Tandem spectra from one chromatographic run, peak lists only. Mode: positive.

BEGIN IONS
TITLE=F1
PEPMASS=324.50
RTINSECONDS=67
317.1122 100
112.8962 81
199.1708 71
197.9275 70
207.1062 65
317.2389 57
301.0997 55
307.2308 54
111.1183 51
155.0737 50
281.1718 49
114.8940 49
265.0927 48
98.9829 45
END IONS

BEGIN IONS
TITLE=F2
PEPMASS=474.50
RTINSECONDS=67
445.1235 100
341.0190 94
429.0863 82
446.1214 50
221.0850 34
147.0659 33
447.1185 30
342.0213 28
369.1222 28
430.0905 23
343.0138 22
281.0530 21
431.0869 20
295.1033 20
END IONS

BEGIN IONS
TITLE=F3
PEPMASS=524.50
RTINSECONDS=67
281.0511 100
415.0356 33
519.1432 32
282.0542 31
503.1118 30
221.0835 28
520.1398 26
341.0169 24
147.0646 21
416.0376 20
283.0515 20
504.1093 15
299.0598 15
505.1147 13
END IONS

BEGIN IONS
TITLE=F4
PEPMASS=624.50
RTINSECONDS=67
610.1771 100
611.1841 61
355.0681 50
612.1780 48
221.0844 27
281.0508 24
356.0661 24
266.9977 22
613.1881 17
112.8938 13
400.9775 11
326.9633 8
114.8908 7
357.0668 7
END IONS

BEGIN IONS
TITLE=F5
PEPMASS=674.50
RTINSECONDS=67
341.0186 100
429.0828 92
355.0703 61
430.0963 54
343.0265 46
112.8973 40
342.0209 40
281.0518 33
602.4827 32
295.1072 30
114.8932 29
221.0903 27
264.7573 23
431.0900 22
END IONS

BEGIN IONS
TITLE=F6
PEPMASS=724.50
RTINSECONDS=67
112.8958 100
510.5540 70
382.6756 61
114.8917 43
714.3653 37
696.5730 36
690.4737 36
338.6860 32
334.6894 29
719.2942 28
320.8714 25
504.5676 23
486.5702 23
418.6606 21
END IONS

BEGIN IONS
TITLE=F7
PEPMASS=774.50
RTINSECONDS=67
758.2195 100
760.2214 60
759.2095 43
112.8955 37
762.2188 34
766.3659 34
759.2582 23
718.3935 22
554.5518 19
114.8929 18
752.5448 17
761.2140 15
758.3467 15
503.1163 14
END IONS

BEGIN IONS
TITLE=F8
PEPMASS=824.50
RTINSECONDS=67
112.8936 100
114.8914 44
281.0515 41
609.5370 40
803.5562 37
442.6936 34
664.4919 34
644.4288 33
618.4343 33
588.4814 32
355.0660 31
542.5088 30
800.2010 28
817.1927 19
END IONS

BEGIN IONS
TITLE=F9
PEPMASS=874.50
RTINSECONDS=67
112.8950 100
862.3037 55
855.3094 55
853.8315 39
114.8937 35
582.4946 32
560.4902 32
354.6705 31
810.4325 31
662.4496 28
618.5306 27
692.3734 21
656.4911 21
632.4003 20
END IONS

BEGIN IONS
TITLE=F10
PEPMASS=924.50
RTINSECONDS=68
922.0244 100
906.2686 67
112.8967 33
907.2947 30
114.8926 26
334.6965 24
713.4769 22
689.4524 19
692.4047 17
664.4212 17
336.6955 15
900.7810 15
338.6827 14
429.0739 14
END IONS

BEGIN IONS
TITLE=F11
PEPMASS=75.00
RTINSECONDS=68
59.0498 100
69.0445 46
65.0369 23
53.0022 22
55.0542 21
61.0295 17
67.0516 13
53.0385 10
60.0460 10
70.0662 9
56.0487 9
55.0161 6
60.0818 6
51.0213 5
END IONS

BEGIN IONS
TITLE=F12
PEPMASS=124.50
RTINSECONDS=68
118.0864 100
59.0487 77
91.0540 62
65.0380 57
58.0637 50
77.0379 41
73.0632 32
55.0535 29
121.0301 29
110.0075 29
79.0542 26
81.0695 25
67.0535 24
107.0617 23
END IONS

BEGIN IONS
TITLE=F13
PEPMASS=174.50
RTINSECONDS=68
149.0230 100
68.9823 67
110.0085 52
81.0710 44
163.0374 38
91.0551 37
121.0294 33
93.0682 33
119.0853 31
105.0718 31
84.9606 31
69.0695 31
65.0393 30
83.0416 30
END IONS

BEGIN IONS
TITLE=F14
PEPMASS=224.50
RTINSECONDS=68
205.1591 100
149.0242 72
220.1815 59
219.1755 28
69.0701 27
145.1021 26
91.0562 24
129.0711 23
119.0871 22
217.1954 22
206.1625 21
111.1177 21
177.0599 19
57.0704 18
END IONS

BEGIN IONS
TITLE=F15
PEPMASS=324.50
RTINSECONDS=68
197.9279 100
301.2430 98
301.1294 88
112.8955 85
317.1057 84
149.0233 67
199.1670 67
151.0734 67
111.1144 60
114.8914 59
183.0981 57
98.9815 53
141.0854 52
295.0994 50
END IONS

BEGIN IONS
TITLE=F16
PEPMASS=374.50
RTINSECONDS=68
355.0687 100
267.0002 85
149.0238 41
356.0708 41
371.1018 33
73.0455 30
268.0033 29
357.0657 29
250.9692 24
281.0542 24
268.9973 20
372.0963 13
251.9689 11
265.0215 11
END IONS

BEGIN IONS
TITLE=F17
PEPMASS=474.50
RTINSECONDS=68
445.1183 100
341.0173 58
429.0870 57
446.1222 56
447.1183 47
369.1237 39
221.0824 32
430.0815 32
459.1751 27
462.1440 26
147.0639 23
342.0144 23
207.0303 22
295.1009 20
END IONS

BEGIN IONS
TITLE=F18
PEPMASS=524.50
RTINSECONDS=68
281.0497 100
503.1094 36
519.1399 25
282.0516 25
221.0838 23
147.0643 20
326.9666 18
283.0483 18
341.0155 17
415.0345 17
417.0312 14
112.8942 13
223.0678 12
505.1064 11
END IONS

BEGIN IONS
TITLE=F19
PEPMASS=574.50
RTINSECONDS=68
112.8947 100
297.1091 56
114.8911 49
223.0794 49
369.1239 45
551.2198 44
221.0861 40
207.0336 34
290.7824 32
508.5429 32
355.0583 31
295.1012 30
558.3329 28
282.7495 27
END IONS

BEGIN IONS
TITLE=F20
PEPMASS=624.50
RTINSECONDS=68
610.1845 100
612.1777 60
611.1804 57
355.0727 35
613.1944 16
356.0705 15
221.0889 14
357.0704 12
614.1842 11
281.0524 10
295.1054 6
619.6611 6
608.2314 6
454.7015 5
END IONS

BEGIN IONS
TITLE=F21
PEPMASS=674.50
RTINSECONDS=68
429.0909 100
341.0201 86
112.8969 76
430.0867 55
355.0757 55
221.0861 48
431.0853 47
281.0509 38
343.0183 33
267.0016 26
401.9856 24
657.4943 22
356.0692 21
538.4839 20
END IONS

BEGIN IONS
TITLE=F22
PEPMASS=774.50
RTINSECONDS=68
758.2164 100
760.2115 66
759.2247 62
761.2179 30
762.2067 25
754.3802 19
758.4235 17
112.8957 15
753.3410 13
763.2070 11
586.4692 9
560.4974 9
763.3903 9
114.8936 8
END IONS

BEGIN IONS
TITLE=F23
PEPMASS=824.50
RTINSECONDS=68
355.0876 100
785.7697 99
114.8972 91
112.8971 85
516.6996 80
759.4661 73
281.0552 59
802.3323 50
342.6954 49
338.6915 49
300.8133 46
622.4641 44
504.0972 40
358.6813 34
END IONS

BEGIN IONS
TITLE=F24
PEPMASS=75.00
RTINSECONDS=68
59.0495 100
69.0461 35
53.0025 13
55.0547 11
60.0515 11
53.0389 9
65.0378 7
51.0230 6
54.0025 6
72.0515 5
72.0814 5
50.0149 4
61.0281 4
56.0518 4
END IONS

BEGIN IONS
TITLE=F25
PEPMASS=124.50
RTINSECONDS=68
59.0484 100
118.0847 93
58.0647 79
91.0542 54
68.9813 53
65.0383 47
121.0286 37
79.0537 36
55.0537 35
77.0390 30
73.0638 28
110.0068 27
83.0488 27
67.0532 24
END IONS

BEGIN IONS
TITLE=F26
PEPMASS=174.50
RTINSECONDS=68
149.0210 100
110.0076 62
68.9814 60
127.0235 56
163.0401 35
129.0382 34
135.1072 31
84.9584 30
123.0819 29
77.0376 29
117.0693 29
81.0686 28
141.9566 28
55.0537 26
END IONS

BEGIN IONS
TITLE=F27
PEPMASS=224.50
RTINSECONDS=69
205.1574 100
149.0230 73
220.1812 43
129.0665 35
219.1754 26
206.1627 24
135.1150 21
217.1049 20
145.1026 18
165.0569 18
159.0647 17
209.1556 17
93.0687 17
149.1310 16
END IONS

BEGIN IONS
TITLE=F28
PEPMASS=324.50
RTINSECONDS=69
197.9303 100
112.8972 93
199.1684 80
293.8787 73
174.9893 56
317.1185 54
279.1581 53
307.2370 53
114.8961 51
165.1539 48
224.1530 48
251.0048 48
121.1018 47
171.1214 46
END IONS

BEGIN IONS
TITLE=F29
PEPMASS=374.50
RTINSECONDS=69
355.0718 100
267.0020 75
371.1031 53
356.0723 41
357.0697 30
372.1027 27
149.0240 24
268.0024 21
281.0518 19
268.9966 18
73.0471 17
250.9691 9
358.0676 8
199.9260 7
END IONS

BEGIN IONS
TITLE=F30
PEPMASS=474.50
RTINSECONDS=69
341.0166 100
445.1172 53
429.0893 51
342.0163 36
343.0138 34
369.1229 29
221.0848 28
147.0638 25
207.0301 24
430.0896 24
446.1206 23
281.0522 23
431.0876 21
295.1011 14
END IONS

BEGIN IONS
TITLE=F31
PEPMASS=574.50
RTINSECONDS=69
112.8949 100
221.0852 94
114.8914 54
358.6782 48
295.0974 48
371.1128 39
222.0902 38
416.6608 36
223.0790 36
547.5536 29
370.1150 29
475.9919 27
558.3063 24
356.6754 24
END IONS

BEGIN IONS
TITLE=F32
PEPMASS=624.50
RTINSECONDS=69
355.0737 100
610.1912 98
611.1872 58
221.0860 48
612.1794 39
356.0698 35
281.0518 28
357.0711 27
613.1883 22
266.9957 19
114.8939 17
400.9808 15
112.8968 14
614.1809 13
END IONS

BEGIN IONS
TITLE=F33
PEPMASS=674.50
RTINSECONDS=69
429.0948 100
112.8982 48
355.0717 47
341.0219 41
430.0970 41
342.0222 34
114.8925 25
221.0891 25
369.1068 22
357.0676 19
343.0165 18
667.4101 17
653.5964 17
608.4990 16
END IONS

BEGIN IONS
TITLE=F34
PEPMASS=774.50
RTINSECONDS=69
758.2206 100
760.2238 83
759.2166 48
761.2458 31
112.8928 24
468.5603 19
281.0438 19
742.5071 18
586.4913 13
341.0186 12
114.8928 12
719.5561 12
336.6932 11
342.0152 9
END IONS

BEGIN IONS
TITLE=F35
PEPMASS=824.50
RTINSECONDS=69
112.8927 100
584.5098 100
114.8894 64
503.1180 61
808.3519 52
772.3834 50
524.6138 42
470.7531 39
355.0709 39
752.3762 37
678.4260 35
221.0869 34
284.7417 31
357.0807 26
END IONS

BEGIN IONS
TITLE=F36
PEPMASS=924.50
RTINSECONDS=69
922.0055 100
112.8974 38
907.2591 34
910.2457 34
914.3377 31
909.2319 27
908.2637 27
904.2734 27
663.4102 23
913.2606 20
902.4949 20
853.4567 20
710.3537 18
906.2730 17
END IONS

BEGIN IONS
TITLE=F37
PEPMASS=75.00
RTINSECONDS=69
59.0477 100
69.0434 32
53.0016 20
70.0626 16
55.0534 15
61.0274 15
60.0449 10
65.0386 9
72.0773 8
51.0243 5
53.0374 5
73.0640 4
60.0813 3
58.0623 3
END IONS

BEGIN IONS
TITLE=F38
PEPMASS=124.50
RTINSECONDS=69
118.0871 100
59.0499 61
58.0651 48
68.9825 41
110.0097 35
73.0643 35
65.0399 31
121.0281 24
91.0535 22
77.0390 22
67.0547 17
55.0552 17
83.0507 16
72.0811 15
END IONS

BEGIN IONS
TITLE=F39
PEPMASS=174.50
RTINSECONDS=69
110.0087 100
149.0237 95
127.0244 89
68.9823 72
129.0395 56
135.1121 47
163.0382 47
86.9918 41
91.0549 41
93.0692 36
107.0838 33
83.0334 31
170.0982 29
146.0708 28
END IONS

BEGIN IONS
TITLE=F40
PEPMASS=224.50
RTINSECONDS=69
205.1587 100
129.0701 45
149.0241 43
220.1817 31
145.1010 24
121.0287 19
119.0843 17
206.1625 17
177.1270 17
219.1724 16
133.1008 15
127.0247 14
117.0677 13
155.0755 12
END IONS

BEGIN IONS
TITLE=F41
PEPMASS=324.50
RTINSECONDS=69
197.9294 100
112.8974 63
199.1706 62
317.1229 51
98.9857 50
163.0753 50
287.2305 48
114.8954 42
111.1172 40
299.2605 39
143.0773 38
151.0838 38
293.2396 36
171.1219 34
END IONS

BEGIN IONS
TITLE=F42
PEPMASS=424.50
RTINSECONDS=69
295.1080 100
221.0825 92
207.0305 80
385.1540 79
341.0204 56
149.0226 50
279.1576 45
296.1058 44
297.1002 43
222.0842 38
112.8956 34
342.0215 34
185.1185 33
223.0701 33
END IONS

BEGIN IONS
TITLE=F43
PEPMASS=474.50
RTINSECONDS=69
445.1173 100
341.0148 98
429.0824 66
446.1156 49
221.0836 43
447.1165 36
369.1194 36
342.0125 35
430.0875 30
147.0632 27
431.0815 25
343.0091 21
295.0981 20
207.0294 19
END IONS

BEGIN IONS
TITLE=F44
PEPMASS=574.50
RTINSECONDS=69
112.8946 100
221.0825 48
114.8914 32
355.0725 20
371.1245 18
222.0862 16
268.0039 15
73.0467 15
445.1332 13
370.1254 12
317.1229 11
281.0431 10
327.1882 8
313.2743 8
END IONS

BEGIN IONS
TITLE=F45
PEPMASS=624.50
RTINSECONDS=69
610.1790 100
611.1843 63
355.0726 50
612.1849 43
613.1848 21
221.0869 17
356.0691 13
614.1907 12
369.1301 12
295.1010 11
619.6663 11
357.0679 9
281.0549 8
222.0824 8
END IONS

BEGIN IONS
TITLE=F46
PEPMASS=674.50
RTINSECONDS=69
429.0856 100
112.8944 55
430.0996 31
431.0824 25
341.0229 20
221.0819 18
114.8966 16
370.1216 15
295.1001 13
369.1278 11
506.6554 10
292.7720 9
670.5543 9
367.1660 8
END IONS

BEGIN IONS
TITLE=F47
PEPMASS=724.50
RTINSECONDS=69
112.8929 100
700.7146 71
114.8917 45
720.4042 41
684.5783 40
312.8270 27
508.5631 26
506.5569 26
710.4546 20
707.1384 20
701.6661 20
162.0733 19
546.6874 18
524.5485 17
END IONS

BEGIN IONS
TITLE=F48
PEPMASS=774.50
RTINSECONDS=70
758.2245 100
759.2085 97
760.2131 82
503.1054 35
761.2138 30
112.8919 26
114.8922 20
762.2689 15
764.5762 13
207.0327 13
504.1451 12
431.0772 11
326.9609 11
484.5610 11
END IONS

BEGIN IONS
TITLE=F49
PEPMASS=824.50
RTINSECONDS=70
112.8956 100
114.8927 56
355.0630 34
818.5900 23
787.5672 23
639.6121 20
577.4947 19
549.4911 19
310.8355 14
294.7859 14
221.0885 14
262.7548 13
820.4901 12
357.0695 12
END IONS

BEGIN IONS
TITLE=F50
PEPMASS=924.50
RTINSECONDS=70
907.2532 100
922.0060 90
906.2800 66
908.2539 46
892.3491 46
112.8938 40
917.5283 39
906.1974 38
918.3070 31
916.1941 31
913.2384 31
904.2981 31
866.3725 30
909.2269 23
END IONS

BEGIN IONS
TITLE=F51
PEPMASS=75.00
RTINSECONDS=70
59.0490 100
69.0454 46
53.0020 20
55.0550 12
65.0391 9
60.0532 8
53.0401 7
61.0289 7
73.0659 6
51.0252 5
72.0820 4
62.0217 3
56.0491 3
70.0651 3
END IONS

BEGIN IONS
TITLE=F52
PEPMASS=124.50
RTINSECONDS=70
118.0838 100
68.9818 88
58.0647 85
59.0480 81
110.0068 74
65.0382 52
77.0382 44
73.0642 41
91.0527 41
93.0598 39
55.0532 32
66.0167 32
67.0541 28
121.0272 27
END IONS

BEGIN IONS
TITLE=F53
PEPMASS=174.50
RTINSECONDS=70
110.0097 100
68.9825 63
127.0250 57
149.0231 49
129.0304 39
163.0396 31
86.9923 22
156.0881 22
128.0237 22
83.0357 21
91.0551 21
111.0110 18
66.0186 17
141.9590 17
END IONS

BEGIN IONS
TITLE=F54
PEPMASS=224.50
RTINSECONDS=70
205.1567 100
149.0215 64
69.0686 36
220.1821 34
91.0538 31
129.0670 30
145.0996 28
121.0267 27
57.0691 25
93.0679 23
111.1181 22
79.0517 20
77.0371 20
119.0836 19
END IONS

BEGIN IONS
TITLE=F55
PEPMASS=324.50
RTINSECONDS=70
111.1140 100
197.9239 86
112.8945 81
193.1314 78
199.1655 71
114.8912 67
303.2401 65
223.0632 60
268.9349 58
253.1517 56
98.9838 54
317.1075 53
307.2329 52
174.9919 45
END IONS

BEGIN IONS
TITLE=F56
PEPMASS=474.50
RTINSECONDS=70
445.1181 100
429.0884 74
341.0171 64
446.1183 40
430.0912 40
447.1205 38
369.1219 32
431.0843 32
295.1035 25
221.0849 24
370.1206 18
342.0181 17
462.1464 16
147.0653 12
END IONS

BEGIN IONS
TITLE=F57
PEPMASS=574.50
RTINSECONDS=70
112.8966 100
558.1254 71
221.0803 58
355.0689 57
551.2298 55
114.8949 47
535.2144 46
444.1435 42
371.1262 39
370.1295 39
222.0858 37
147.0619 37
550.1998 31
548.3132 31
END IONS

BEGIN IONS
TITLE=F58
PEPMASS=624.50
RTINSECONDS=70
610.1818 100
611.1796 72
355.0676 52
612.1815 45
613.1843 23
357.0662 19
356.0684 19
619.6731 18
112.8941 14
281.0479 13
221.0851 13
415.0292 9
620.1823 9
295.0974 8
END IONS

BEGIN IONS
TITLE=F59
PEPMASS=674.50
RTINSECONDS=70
429.0891 100
341.0149 66
355.0723 63
112.8932 58
221.0832 43
114.8901 40
430.0807 38
656.4976 33
663.7040 33
660.3066 27
654.5034 25
356.0830 24
281.0580 22
638.6767 22
END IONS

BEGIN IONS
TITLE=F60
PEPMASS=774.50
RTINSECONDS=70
759.2213 100
758.2349 81
760.2345 61
505.1135 39
761.2151 29
281.0547 26
112.8962 22
769.5475 19
282.0552 13
355.0684 13
503.1112 12
504.1022 12
692.6647 11
658.4970 11
END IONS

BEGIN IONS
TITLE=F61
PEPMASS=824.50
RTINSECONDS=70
112.8965 100
656.5415 82
114.8933 55
813.4947 46
807.7690 45
302.8172 37
415.0388 33
324.7100 29
360.6921 10
357.0643 10
294.7835 9
139.9123 6
116.8855 6
END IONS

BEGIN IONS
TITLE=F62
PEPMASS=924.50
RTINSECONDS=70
921.9935 100
112.8938 62
907.2487 53
906.2432 53
909.2567 46
904.5142 46
903.2579 45
922.0598 38
922.0301 31
908.3030 30
900.4461 30
885.6414 30
860.3390 30
922.3986 23
END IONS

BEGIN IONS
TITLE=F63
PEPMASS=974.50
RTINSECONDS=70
114.8928 100
112.8940 85
956.4283 82
960.8922 68
953.2552 54
938.5745 54
823.5836 51
706.4776 47
960.4763 41
953.9443 27
935.3410 27
892.4798 26
300.8080 23
292.7841 23
END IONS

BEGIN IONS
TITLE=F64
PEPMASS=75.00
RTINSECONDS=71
59.0476 100
69.0433 48
61.0275 15
53.0014 13
55.0532 11
73.0635 9
60.0433 9
53.0367 6
72.0774 6
58.0266 5
50.0128 5
70.0618 4
67.0510 4
63.9959 4
END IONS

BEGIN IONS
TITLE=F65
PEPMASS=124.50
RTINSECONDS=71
118.0845 100
59.0483 89
110.0072 88
68.9810 86
91.0526 67
73.0633 57
79.0536 48
65.0380 46
77.0376 44
121.0293 44
66.0181 43
55.0538 38
81.0701 38
58.0658 31
END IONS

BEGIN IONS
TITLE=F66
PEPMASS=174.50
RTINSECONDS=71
110.0079 100
127.0226 88
68.9815 67
149.0217 65
86.9919 42
129.0357 41
83.0325 36
128.0208 29
163.0408 29
107.0855 25
66.0173 23
112.0066 23
161.0968 22
121.0278 21
END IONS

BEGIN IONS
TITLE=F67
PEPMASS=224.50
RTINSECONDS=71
205.1573 100
149.0220 54
129.0681 30
220.1841 25
206.1615 24
219.1744 22
127.0228 22
145.0972 18
159.0659 17
177.1275 16
209.1526 16
121.0281 16
165.0576 13
140.9999 13
END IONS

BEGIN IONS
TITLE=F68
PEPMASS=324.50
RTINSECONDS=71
197.9231 100
295.1730 77
111.1146 63
98.9819 51
301.1388 46
69.0689 41
95.0831 41
199.1686 37
317.1110 37
173.0936 36
293.8674 34
211.1219 33
174.9899 33
207.0333 31
END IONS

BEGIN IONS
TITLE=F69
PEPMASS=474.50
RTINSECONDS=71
341.0207 100
445.1233 87
429.0910 68
207.0331 35
430.0908 33
446.1227 29
221.0888 28
369.1217 27
147.0658 26
295.1116 24
431.0916 24
342.0229 22
343.0207 22
324.9878 21
END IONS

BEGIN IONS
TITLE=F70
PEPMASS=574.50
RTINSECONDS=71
221.0822 100
552.2214 82
222.0843 65
295.1003 58
301.1461 54
112.8942 49
475.9938 37
534.1954 36
297.0934 35
488.7826 32
207.0344 31
535.1876 31
371.1203 30
551.2140 28
END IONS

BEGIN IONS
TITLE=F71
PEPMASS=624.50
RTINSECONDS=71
610.1797 100
611.1837 61
612.1766 56
355.0664 51
613.1870 30
356.0678 21
221.0805 15
357.0662 14
614.1819 12
281.0476 10
617.1158 7
615.1680 7
112.8955 7
569.1022 7
END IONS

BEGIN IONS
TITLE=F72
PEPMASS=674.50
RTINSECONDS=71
429.0795 100
431.0780 79
341.0157 60
112.8950 54
355.0688 51
221.0833 42
236.9040 36
655.1311 34
320.8774 32
281.0482 30
357.0537 30
114.8922 28
608.6447 27
295.1022 27
END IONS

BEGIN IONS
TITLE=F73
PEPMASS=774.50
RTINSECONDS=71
759.2121 100
758.2092 67
760.2125 65
281.0528 43
766.6241 27
503.1102 27
741.2028 26
769.7520 23
761.2405 23
431.0929 20
765.5528 19
341.0064 15
766.2328 15
752.5264 15
END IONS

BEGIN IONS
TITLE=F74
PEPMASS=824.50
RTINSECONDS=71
355.0723 100
818.1698 90
808.6723 70
112.8925 66
432.8625 44
250.8648 39
762.5782 39
114.8900 36
413.2485 36
822.7287 30
817.6811 30
812.6710 30
800.6323 30
429.2184 29
END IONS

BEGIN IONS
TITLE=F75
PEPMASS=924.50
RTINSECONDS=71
922.0266 100
907.2355 47
429.0909 38
912.5447 32
258.8959 25
304.8859 21
640.6734 20
456.7842 17
922.6945 16
908.7116 16
909.2736 16
907.5115 16
903.7036 16
896.5007 16
END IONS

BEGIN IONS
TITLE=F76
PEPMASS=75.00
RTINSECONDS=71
59.0489 100
69.0450 38
53.0013 25
70.0630 22
60.0470 14
65.0385 12
61.0268 10
55.0535 8
68.0475 7
53.0163 7
58.0656 6
72.0807 5
71.0479 5
53.0365 4
END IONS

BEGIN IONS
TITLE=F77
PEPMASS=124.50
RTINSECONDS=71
68.9817 100
118.0851 91
59.0485 91
110.0073 83
58.0648 79
91.0523 56
65.0385 54
55.0535 50
77.0389 47
79.0532 40
67.0537 37
73.0649 37
70.0659 36
84.0795 36
END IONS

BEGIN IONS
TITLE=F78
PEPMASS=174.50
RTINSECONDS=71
110.0094 100
127.0254 66
68.9828 65
149.0243 48
86.9928 31
129.0229 29
66.0191 28
83.0379 27
128.0245 24
81.0703 23
91.0549 22
69.0699 20
163.0398 20
90.9773 19
END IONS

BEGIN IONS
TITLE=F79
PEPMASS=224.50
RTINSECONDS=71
205.1581 100
149.0223 65
220.1844 38
90.9763 34
129.0690 27
217.1944 27
219.1736 27
177.1261 21
145.1011 20
127.0215 18
133.0990 17
111.1161 16
57.0689 15
159.0638 15
END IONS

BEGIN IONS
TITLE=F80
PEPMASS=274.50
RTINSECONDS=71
149.0232 100
150.0275 16
121.0283 10
164.9220 7
205.0872 6
201.0464 5
90.9763 5
221.1135 4
161.0975 4
226.9530 4
END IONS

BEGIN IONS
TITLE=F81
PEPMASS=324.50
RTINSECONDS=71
272.9411 100
301.1396 86
90.9755 81
164.9187 79
204.9534 64
242.9251 60
305.2048 54
191.0747 52
197.9290 52
199.1686 48
149.0224 39
308.2382 38
180.8972 37
111.1205 34
END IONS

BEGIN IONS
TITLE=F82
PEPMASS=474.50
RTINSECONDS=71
341.0182 100
445.1198 94
429.0873 85
446.1213 49
369.1170 45
221.0817 41
342.0158 39
226.9502 32
430.0836 32
431.0891 31
343.0164 31
447.1200 27
147.0647 26
295.1035 24
END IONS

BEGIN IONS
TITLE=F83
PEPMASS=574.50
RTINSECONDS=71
226.9547 100
430.9135 69
242.9259 67
414.8754 62
424.8936 60
362.9319 56
232.9004 54
352.8871 45
216.9247 44
272.9468 43
288.9243 42
436.8616 40
221.0829 39
346.8861 31
END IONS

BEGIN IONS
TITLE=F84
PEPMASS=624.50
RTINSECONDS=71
610.1843 100
355.0679 67
226.9510 55
611.1880 44
612.1837 37
356.0718 25
613.1845 21
221.0816 20
430.9126 20
281.0523 18
242.9284 18
357.0646 15
498.8364 14
272.9453 14
END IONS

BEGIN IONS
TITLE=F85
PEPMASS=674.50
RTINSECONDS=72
226.9534 100
429.0887 81
242.9278 71
288.9245 54
544.9051 51
355.0676 48
341.0158 46
356.0743 40
430.0879 40
542.7521 39
420.8987 39
431.0871 38
272.9475 37
618.8291 33
END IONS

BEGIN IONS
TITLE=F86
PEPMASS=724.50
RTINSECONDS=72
226.9525 100
430.9160 64
242.9260 54
718.8295 53
582.8655 42
566.8931 40
712.7875 39
408.9128 36
232.9005 32
362.9220 29
378.8982 28
446.9012 28
368.8587 28
722.6651 28
END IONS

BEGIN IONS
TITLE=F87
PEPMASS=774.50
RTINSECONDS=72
758.2097 100
226.9463 83
759.2195 69
242.9255 56
362.9243 47
424.8938 43
760.2062 40
592.7867 39
634.8578 37
572.8437 37
618.8353 35
430.9101 35
548.8029 33
624.8369 32
END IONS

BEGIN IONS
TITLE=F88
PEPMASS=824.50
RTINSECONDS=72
226.9472 100
242.9250 54
430.9109 49
362.9227 44
822.7600 41
476.9130 41
368.8655 41
408.9206 37
288.9168 36
414.8693 34
572.8424 34
272.9443 31
550.8420 31
612.8707 29
END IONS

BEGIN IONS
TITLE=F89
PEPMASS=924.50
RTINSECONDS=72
922.0135 100
242.9257 76
908.2596 74
226.9515 71
902.7556 67
910.7647 64
904.7715 63
782.7869 59
918.2770 57
907.2733 56
776.8004 52
912.7619 50
913.7249 50
907.8008 49
END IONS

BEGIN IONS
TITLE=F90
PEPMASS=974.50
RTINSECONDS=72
958.7877 100
970.7242 92
828.7928 71
952.8192 59
242.9229 55
226.9507 55
968.7686 47
962.7458 47
951.7471 44
770.8487 42
710.8047 40
832.8419 38
965.2528 35
698.7737 35
END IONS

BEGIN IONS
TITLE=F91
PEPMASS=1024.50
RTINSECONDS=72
952.8066 100
242.9245 90
226.9503 74
1010.6016 68
1001.1733 45
258.9009 38
1022.7325 30
1000.7756 30
424.8732 30
954.7556 29
888.7372 28
408.9229 27
572.8389 26
672.8053 25
END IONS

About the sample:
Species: Homo sapiens
Mass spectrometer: TripleTOF 5600+
Material: serum
Method: SWATH positive mode
Clinical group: NASH with hepatocellular carcinoma
Study: Metabolomics and Lipidomics Screening Reveal Reprogrammed Signaling Pathways toward Cancer Development in Non-Alcoholic Steatohepatitis
Tags: NASH, HCC, Cancer, Metabolomics
